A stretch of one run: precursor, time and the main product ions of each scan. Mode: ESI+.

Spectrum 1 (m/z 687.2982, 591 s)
MZ | 198.9927 | 239.0475 | 331.0868 | 387.1499 | 519.1115 | 575.1743 | 631.2369 | 687.2999
height | 19 | 2 | 23 | 67 | 14 | 78 | 100 | 23

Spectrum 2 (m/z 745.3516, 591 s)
MZ | 128.9183 | 223.0055 | 223.8932 | 243.8601 | 261.0661 | 277.1368 | 314.3645 | 320.2136 | 331.0936 | 346.0008 | 387.1487 | 419.2932 | 440.3789 | 457.0959 | 470.2617 | 473.2570 | 526.9252 | 575.1760 | 591.5153 | 631.2372 | 687.2994 | 707.0527
height | 6 | 7 | 6 | 6 | 6 | 7 | 6 | 6 | 6 | 7 | 28 | 5 | 6 | 7 | 6 | 7 | 6 | 21 | 7 | 100 | 76 | 5

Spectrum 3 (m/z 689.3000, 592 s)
MZ | 198.9928 | 200.9897 | 239.0475 | 331.0870 | 332.0905 | 333.0844 | 387.1502 | 388.1536 | 389.1475 | 520.1151 | 521.1094 | 575.1749 | 576.1779 | 577.1721 | 632.2407 | 633.2352 | 689.2991
height | 5 | 16 | 2 | 4 | 4 | 19 | 8 | 11 | 58 | 3 | 14 | 3 | 14 | 75 | 15 | 100 | 22

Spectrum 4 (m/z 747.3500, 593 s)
MZ | 686.7225 | 687.4235 | 688.3834 | 689.3099 | 689.9840 | 729.7356 | 739.2020
height | 4 | 20 | 62 | 100 | 5 | 4 | 2

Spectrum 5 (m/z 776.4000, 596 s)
MZ | 560.2783 | 591.4451 | 687.4825 | 688.4796 | 689.3393 | 691.3979 | 716.2169 | 758.4666 | 759.6452
height | 2 | 2 | 12 | 10 | 100 | 2 | 3 | 2 | 5

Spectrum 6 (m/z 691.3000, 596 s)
MZ | 147.1171 | 200.9896 | 201.9929 | 239.0472 | 333.0843 | 334.0877 | 335.0900 | 388.1528 | 389.1473 | 390.1506 | 391.1533 | 521.1102 | 522.1126 | 523.1149 | 577.1719 | 578.1750 | 579.1782 | 633.2340 | 634.2383 | 635.2405 | 691.3042
height | 2 | 25 | 5 | 3 | 20 | 18 | 5 | 3 | 40 | 56 | 16 | 6 | 14 | 6 | 22 | 79 | 39 | 13 | 100 | 60 | 18

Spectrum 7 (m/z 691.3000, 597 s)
MZ | 578.2026 | 633.5917 | 634.3474 | 635.1723
height | 4 | 22 | 100 | 27

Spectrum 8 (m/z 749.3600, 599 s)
MZ | 689.3315 | 690.3390 | 691.3217 | 731.5162
height | 67 | 100 | 18 | 2

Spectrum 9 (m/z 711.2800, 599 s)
MZ | 710.4466 | 711.3143
height | 91 | 100

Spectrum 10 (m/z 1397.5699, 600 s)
MZ | 125.9918 | 189.0337 | 192.1491 | 203.2169 | 271.8522 | 272.2567 | 299.0750 | 486.2820 | 531.3829 | 709.2812 | 710.2859 | 711.2803 | 801.8897 | 845.7905 | 897.1295 | 986.8348 | 1112.7820 | 1193.7443 | 1196.3560 | 1377.4686
height | 5 | 4 | 4 | 4 | 4 | 4 | 4 | 4 | 5 | 86 | 29 | 100 | 5 | 5 | 5 | 5 | 4 | 5 | 6 | 5

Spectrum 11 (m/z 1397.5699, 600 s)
MZ | 709.3851 | 710.3839 | 711.3459
height | 100 | 35 | 97

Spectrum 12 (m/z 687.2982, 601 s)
MZ | 198.9926 | 239.0470 | 331.0866 | 387.1497 | 519.1107 | 575.1739 | 631.2366 | 687.2996
height | 20 | 2 | 24 | 64 | 14 | 78 | 100 | 24

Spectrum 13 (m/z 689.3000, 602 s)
MZ | 198.9927 | 199.9962 | 200.9895 | 239.0473 | 331.0866 | 332.0900 | 333.0839 | 387.1498 | 388.1530 | 389.1468 | 520.1164 | 521.1094 | 575.1748 | 576.1773 | 577.1715 | 631.2339 | 632.2399 | 633.2349 | 689.2986
height | 6 | 2 | 16 | 3 | 5 | 4 | 21 | 11 | 15 | 57 | 3 | 13 | 5 | 20 | 77 | 3 | 24 | 100 | 23

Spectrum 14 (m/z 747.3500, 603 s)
MZ | 251.7157 | 378.3780 | 439.3892 | 547.4898 | 555.7853 | 589.3254 | 618.3665 | 665.2886 | 687.3602 | 688.3413 | 689.3050 | 711.4160 | 729.5977 | 730.5979 | 739.2134
height | 4 | 3 | 2 | 3 | 2 | 3 | 4 | 4 | 18 | 55 | 100 | 3 | 14 | 7 | 6

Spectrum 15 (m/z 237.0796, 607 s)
MZ | 104.0803 | 105.1125 | 109.0585 | 113.1272 | 123.0332 | 124.1647 | 127.1367 | 137.1481 | 138.1622 | 139.0880 | 140.1063 | 151.1002 | 152.1843 | 159.1046 | 163.2141 | 177.0991 | 179.2067 | 181.1270 | 191.2009 | 193.1649 | 195.1326 | 201.2470 | 205.1435 | 219.1079 | 220.1799
height | 21 | 4 | 7 | 4 | 6 | 3 | 3 | 6 | 6 | 4 | 4 | 3 | 9 | 2 | 4 | 14 | 22 | 8 | 8 | 3 | 11 | 7 | 3 | 100 | 13

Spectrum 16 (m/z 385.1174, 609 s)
MZ | 104.0714 | 123.0416 | 133.1274 | 144.9303 | 146.0928 | 149.0454 | 156.1376 | 163.0610 | 178.1005 | 181.0718 | 194.1285 | 197.0795 | 206.1671 | 207.1712 | 209.0801 | 237.0804 | 253.1020 | 253.1386 | 255.1208 | 269.2498 | 281.0516 | 297.0505 | 299.0616 | 311.1493 | 324.3252 | 328.2038 | 329.0945 | 329.2082 | 367.1443
height | 2 | 6 | 3 | 2 | 17 | 10 | 3 | 100 | 2 | 17 | 2 | 3 | 4 | 3 | 4 | 5 | 3 | 2 | 6 | 3 | 25 | 4 | 16 | 3 | 8 | 8 | 9 | 9 | 2

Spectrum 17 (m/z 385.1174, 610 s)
MZ | 123.1613 | 133.0696 | 137.0616 | 138.9197 | 163.0530 | 181.1766 | 197.1685 | 219.1223 | 225.1519 | 227.1660 | 237.1920 | 239.2677 | 253.1020 | 255.1235 | 267.2580 | 269.2797 | 271.2617 | 281.1306 | 283.1497 | 297.2088 | 299.1196 | 303.1612 | 309.2989 | 311.2676 | 323.2413 | 325.2804 | 327.2859 | 328.2971 | 329.2363 | 339.1349 | 343.1082 | 349.2939 | 353.2050 | 357.2423 | 367.2451 | 368.3414
height | 8 | 4 | 7 | 8 | 100 | 9 | 8 | 5 | 4 | 4 | 7 | 4 | 8 | 22 | 5 | 5 | 5 | 9 | 6 | 12 | 5 | 9 | 4 | 12 | 4 | 29 | 15 | 9 | 32 | 4 | 4 | 16 | 9 | 6 | 47 | 12

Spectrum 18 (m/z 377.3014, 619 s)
MZ | 112.8709 | 123.1176 | 132.9872 | 135.1164 | 141.9337 | 149.0225 | 165.8579 | 214.2486 | 225.0909 | 235.0650 | 253.8733 | 261.0431 | 279.0552 | 289.2554 | 304.2374 | 311.7687 | 317.0425
height | 16 | 26 | 23 | 17 | 15 | 26 | 17 | 18 | 16 | 45 | 15 | 83 | 100 | 17 | 16 | 16 | 17

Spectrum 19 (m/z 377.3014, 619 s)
MZ | 85.1009 | 92.1058 | 99.1108 | 132.1098 | 147.1881 | 149.0409 | 151.1912 | 177.2243 | 195.1412 | 205.0810 | 211.1741 | 219.1342 | 227.0937 | 233.0074 | 235.2477 | 247.1985 | 261.1379 | 271.2216 | 279.0828 | 289.2789 | 291.2514 | 301.3267 | 303.2656 | 313.0842 | 315.2770 | 317.1061 | 319.1404 | 320.0875 | 321.1351 | 333.1958 | 335.2095 | 341.2561 | 345.2492 | 349.2947 | 359.2455 | 360.1833
height | 18 | 7 | 8 | 7 | 5 | 7 | 6 | 6 | 27 | 7 | 6 | 9 | 5 | 5 | 5 | 7 | 22 | 5 | 6 | 17 | 9 | 10 | 9 | 5 | 8 | 23 | 21 | 5 | 9 | 11 | 9 | 11 | 12 | 5 | 100 | 34

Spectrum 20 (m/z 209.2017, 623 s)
MZ | 113.1374 | 124.1384 | 135.1480 | 139.1790 | 149.1141 | 151.0473 | 152.1841 | 153.1156 | 163.1295 | 165.1743 | 166.2086 | 167.0785 | 167.8019 | 173.1587 | 181.2328 | 182.1958 | 191.0992 | 192.1796
height | 5 | 8 | 3 | 18 | 37 | 15 | 16 | 6 | 9 | 3 | 6 | 27 | 2 | 4 | 3 | 31 | 100 | 11

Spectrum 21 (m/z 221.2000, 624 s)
MZ | 113.1313 | 121.1321 | 123.1366 | 133.1405 | 135.1443 | 143.0709 | 147.0347 | 150.1342 | 161.2077 | 162.0467 | 163.2113 | 165.1749 | 173.0920 | 179.1352 | 180.2188 | 181.0893 | 189.1047 | 193.1279 | 203.1045 | 204.1475
height | 15 | 2 | 6 | 12 | 3 | 6 | 4 | 2 | 21 | 7 | 14 | 14 | 3 | 26 | 2 | 3 | 7 | 4 | 100 | 8

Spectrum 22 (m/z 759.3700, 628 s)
MZ | 91.0123 | 116.1216 | 120.9661 | 219.1751 | 220.1776 | 282.0537 | 284.2729 | 374.2091 | 375.2076 | 385.2721 | 386.2790 | 387.1476 | 407.2560 | 408.0164 | 408.2593 | 505.2325 | 506.2373 | 541.3007 | 561.1441 | 573.3770 | 576.4356 | 579.2095 | 589.1912 | 617.2197 | 635.2636 | 645.2509 | 645.5748 | 673.2817 | 701.3149 | 750.0447
height | 3 | 3 | 14 | 30 | 4 | 4 | 3 | 15 | 9 | 8 | 8 | 9 | 12 | 5 | 15 | 17 | 25 | 7 | 6 | 3 | 4 | 10 | 9 | 9 | 4 | 58 | 4 | 6 | 100 | 3

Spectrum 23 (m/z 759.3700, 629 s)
MZ | 219.2365 | 374.2384 | 505.2718 | 506.2452 | 629.4169 | 674.2051 | 683.6359 | 691.5190 | 699.4594 | 701.4014 | 741.4721 | 742.5532
height | 2 | 8 | 20 | 5 | 2 | 2 | 3 | 3 | 4 | 100 | 7 | 2

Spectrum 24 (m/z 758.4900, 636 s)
MZ | 219.1909 | 281.0559 | 374.2153 | 407.3414 | 429.1191 | 503.1289 | 505.2125 | 506.1429 | 539.3560 | 608.7883 | 625.0828 | 628.3560 | 658.5144 | 659.7542 | 673.1794 | 674.1705 | 681.4752 | 684.2383 | 689.8449 | 695.3863 | 696.2952 | 698.0604 | 699.4818 | 700.4471 | 701.3990 | 702.3915 | 713.9369 | 715.2785 | 721.3402 | 722.5433 | 723.4705 | 728.5680 | 739.6014 | 740.5276 | 741.1646 | 741.7814
height | 6 | 10 | 25 | 4 | 7 | 17 | 100 | 5 | 5 | 5 | 4 | 4 | 5 | 5 | 10 | 10 | 8 | 4 | 4 | 4 | 4 | 27 | 8 | 10 | 21 | 9 | 8 | 10 | 5 | 9 | 9 | 5 | 9 | 22 | 10 | 25

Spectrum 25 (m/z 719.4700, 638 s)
MZ | 135.0815 | 184.0738 | 191.1434 | 192.1471 | 193.1485 | 254.2476 | 551.1755 | 607.2380 | 663.3019 | 719.4722
height | 3 | 14 | 25 | 20 | 4 | 3 | 12 | 100 | 22 | 13

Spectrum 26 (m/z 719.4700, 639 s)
MZ | 191.1293 | 534.2116 | 590.3729 | 607.2778 | 645.5167 | 646.4309 | 659.3184 | 663.3021 | 701.2567 | 702.4152 | 719.4663
height | 4 | 2 | 3 | 5 | 4 | 15 | 3 | 51 | 10 | 100 | 14

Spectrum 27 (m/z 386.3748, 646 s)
MZ | 92.0079 | 93.1217 | 119.1527 | 155.1652 | 167.1837 | 169.2111 | 170.0700 | 172.1373 | 185.1945 | 194.2432 | 194.9843 | 201.1936 | 212.1739 | 214.2573 | 223.2262 | 225.0890 | 239.0964 | 240.2034 | 253.3045 | 255.1958 | 256.1733 | 271.1804 | 283.1706 | 309.2146 | 326.2940 | 328.3084 | 329.8805 | 331.2361 | 340.1473 | 341.3225 | 350.4323 | 351.3619 | 359.7253 | 368.3429 | 369.2252 | 382.3832
height | 4 | 4 | 8 | 5 | 4 | 7 | 6 | 8 | 5 | 8 | 6 | 6 | 5 | 4 | 5 | 10 | 4 | 7 | 4 | 8 | 6 | 5 | 5 | 11 | 16 | 17 | 13 | 25 | 6 | 9 | 5 | 13 | 6 | 46 | 100 | 8

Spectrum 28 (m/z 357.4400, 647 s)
MZ | 113.1432 | 123.1569 | 153.0791 | 165.0818 | 169.1175 | 183.1310 | 197.2027 | 199.1706 | 203.1272 | 207.1279 | 209.1412 | 213.0945 | 217.2763 | 223.2457 | 225.1770 | 227.1117 | 237.2455 | 239.1808 | 253.1764 | 265.1571 | 267.1166 | 269.0502 | 281.2430 | 283.1390 | 297.1221 | 299.1342 | 301.3486 | 311.2838 | 313.1333 | 321.2327 | 322.1937 | 326.3630 | 329.3310 | 339.2043 | 340.2062 | 349.9765
height | 13 | 7 | 5 | 7 | 7 | 6 | 14 | 7 | 5 | 5 | 27 | 8 | 5 | 6 | 15 | 8 | 8 | 7 | 8 | 6 | 5 | 20 | 5 | 23 | 35 | 11 | 11 | 9 | 9 | 7 | 5 | 8 | 6 | 100 | 16 | 6

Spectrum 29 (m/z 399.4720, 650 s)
MZ | 115.1092 | 181.0904 | 195.0679 | 198.9833 | 225.1415 | 255.2380 | 267.1671 | 268.1541 | 269.1447 | 296.2329 | 299.1091 | 300.2407 | 311.2681 | 325.2502 | 339.2514 | 343.2133 | 353.3471 | 358.4318 | 376.4206 | 381.2120 | 382.2325 | 383.1894
height | 3 | 2 | 2 | 11 | 2 | 8 | 5 | 2 | 4 | 2 | 81 | 4 | 55 | 3 | 7 | 6 | 4 | 100 | 8 | 27 | 5 | 4

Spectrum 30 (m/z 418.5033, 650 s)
MZ | 357.4408 | 358.3558 | 375.4506 | 376.4565 | 377.4599
height | 12 | 3 | 4 | 100 | 27

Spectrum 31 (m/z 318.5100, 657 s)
MZ | 108.1401 | 111.1273 | 118.1449 | 121.9530 | 154.0565 | 157.1181 | 163.1927 | 202.2533 | 236.1663 | 283.2425 | 298.9568 | 300.2124 | 315.6940
height | 10 | 100 | 4 | 17 | 5 | 6 | 5 | 11 | 5 | 6 | 7 | 16 | 5

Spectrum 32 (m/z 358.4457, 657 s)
MZ | 130.1227
height | 100

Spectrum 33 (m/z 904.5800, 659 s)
MZ | 341.2728 | 385.3568 | 635.4158 | 800.4818 | 819.3746 | 820.0711 | 841.4468 | 843.6143 | 846.4521 | 855.6519 | 856.5129 | 886.3148 | 887.6104 | 904.5739
height | 4 | 3 | 4 | 8 | 4 | 3 | 3 | 2 | 2 | 4 | 13 | 6 | 100 | 11

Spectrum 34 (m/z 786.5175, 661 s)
MZ | 253.1893 | 311.3358 | 340.6691 | 445.3460 | 462.3783 | 467.2790 | 468.2503 | 501.2195 | 502.2510 | 531.2491 | 568.2609 | 613.1656 | 626.3539 | 629.5602 | 636.7115 | 656.5295 | 689.1540 | 701.4528 | 702.4265 | 704.8940 | 712.4067 | 723.2727 | 726.5423 | 727.6174 | 728.6807 | 730.4471 | 740.8043 | 741.5255 | 744.5779 | 747.2702 | 754.4701 | 757.0547 | 760.5765 | 767.4443 | 768.5112 | 769.6768
height | 9 | 19 | 9 | 14 | 10 | 12 | 19 | 10 | 13 | 9 | 21 | 9 | 11 | 14 | 62 | 26 | 8 | 37 | 8 | 9 | 11 | 22 | 32 | 14 | 53 | 11 | 9 | 12 | 18 | 32 | 22 | 10 | 17 | 11 | 63 | 100

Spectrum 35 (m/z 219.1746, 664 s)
MZ | 103.0860 | 105.0800 | 109.1147 | 123.0841 | 125.1275 | 131.0210 | 133.0795 | 135.0751 | 137.1667 | 145.1273 | 147.0773 | 150.1967 | 159.1633 | 160.0626 | 161.1919 | 163.1615 | 173.2262 | 175.1810 | 177.1384 | 178.0595 | 183.0885 | 186.9787 | 191.0884 | 201.1331 | 202.1921 | 203.1055
height | 3 | 5 | 7 | 13 | 4 | 2 | 3 | 5 | 8 | 17 | 4 | 8 | 57 | 3 | 20 | 31 | 12 | 21 | 49 | 12 | 7 | 4 | 41 | 100 | 9 | 21

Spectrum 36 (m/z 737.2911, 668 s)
MZ | 437.1069 | 437.7227 | 681.2121
height | 100 | 4 | 49

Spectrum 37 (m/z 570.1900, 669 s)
MZ | 341.3025 | 371.1295 | 372.0850 | 373.0494 | 397.2773 | 440.1925 | 485.2253 | 487.3597 | 509.4371 | 510.3825 | 511.3313 | 512.2885 | 521.0850 | 534.4542 | 535.4064 | 551.6177 | 552.4504 | 553.4240 | 561.6511
height | 3 | 22 | 8 | 18 | 2 | 2 | 3 | 3 | 4 | 2 | 5 | 3 | 100 | 3 | 6 | 7 | 20 | 55 | 4

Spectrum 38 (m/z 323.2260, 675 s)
MZ | 123.1201 | 137.1420 | 151.1682 | 153.0760 | 167.1632 | 169.1281 | 173.1889 | 175.1806 | 179.1355 | 183.1871 | 185.0623 | 193.1154 | 195.2234 | 205.1378 | 209.0278 | 217.2265 | 221.1112 | 223.1148 | 235.1243 | 245.1786 | 249.1603 | 256.8826 | 259.2006 | 263.1660 | 264.0289 | 265.1589 | 267.2331 | 277.2061 | 279.1750 | 280.2823 | 281.1971 | 287.2740 | 291.2502 | 295.1268 | 305.2195 | 306.3455
height | 7 | 4 | 3 | 5 | 5 | 8 | 5 | 7 | 10 | 4 | 3 | 8 | 5 | 3 | 11 | 5 | 4 | 11 | 11 | 4 | 5 | 3 | 3 | 34 | 3 | 20 | 4 | 19 | 9 | 4 | 6 | 13 | 7 | 5 | 100 | 3

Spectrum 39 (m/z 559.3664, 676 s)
MZ | 181.1828 | 239.2030 | 281.2439 | 295.1101 | 306.1018 | 309.1652 | 310.2259 | 311.2521 | 313.2986 | 355.2796 | 361.1880 | 371.2542 | 373.2139 | 377.1337 | 397.3668 | 413.0991 | 429.2873 | 455.5170 | 461.1685 | 471.1997 | 485.3941 | 495.2301 | 496.1998 | 499.0769 | 500.2748 | 501.2927 | 503.2615 | 505.1164 | 513.5594 | 515.2525 | 525.3874 | 530.5548 | 540.7012 | 541.5154 | 542.4180 | 544.3848
height | 16 | 11 | 9 | 22 | 9 | 16 | 29 | 10 | 9 | 14 | 13 | 37 | 12 | 9 | 11 | 29 | 20 | 20 | 10 | 28 | 12 | 20 | 16 | 13 | 11 | 17 | 19 | 11 | 16 | 20 | 21 | 17 | 35 | 100 | 46 | 29

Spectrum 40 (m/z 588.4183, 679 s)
MZ | 139.0063 | 197.1416 | 288.0288 | 297.3056 | 351.7118 | 368.1872 | 370.2244 | 371.2167 | 449.0988 | 455.2653 | 456.4762 | 457.2939 | 458.3175 | 460.0729 | 470.3004 | 482.1037 | 500.5704 | 501.4003 | 503.2470 | 505.4368 | 511.3271 | 525.1026 | 528.3108 | 529.3448 | 530.5837 | 542.6157 | 544.9582 | 546.5774 | 552.4296 | 553.2911 | 556.3692 | 560.0967 | 569.5670 | 570.4916 | 571.4942 | 579.7982
height | 14 | 14 | 10 | 16 | 10 | 9 | 13 | 9 | 10 | 11 | 14 | 14 | 14 | 9 | 15 | 9 | 10 | 100 | 32 | 15 | 14 | 22 | 42 | 25 | 16 | 12 | 22 | 28 | 13 | 46 | 16 | 11 | 40 | 87 | 98 | 18

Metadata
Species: Homo sapiens
MS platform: LTQ Velos ETD
Study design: Cerebrospinal fluid from patients with undiagnosed diseases, their relatives and a reference population of people with no known metabolic disease was analysed by lipidomics and metabolomics. Each patient is compared against the reference population to find outlying metabolites and lipids.
Method: LC-MS/MS lipidomics, positive mode
Material: cerebrospinal fluid
Clinical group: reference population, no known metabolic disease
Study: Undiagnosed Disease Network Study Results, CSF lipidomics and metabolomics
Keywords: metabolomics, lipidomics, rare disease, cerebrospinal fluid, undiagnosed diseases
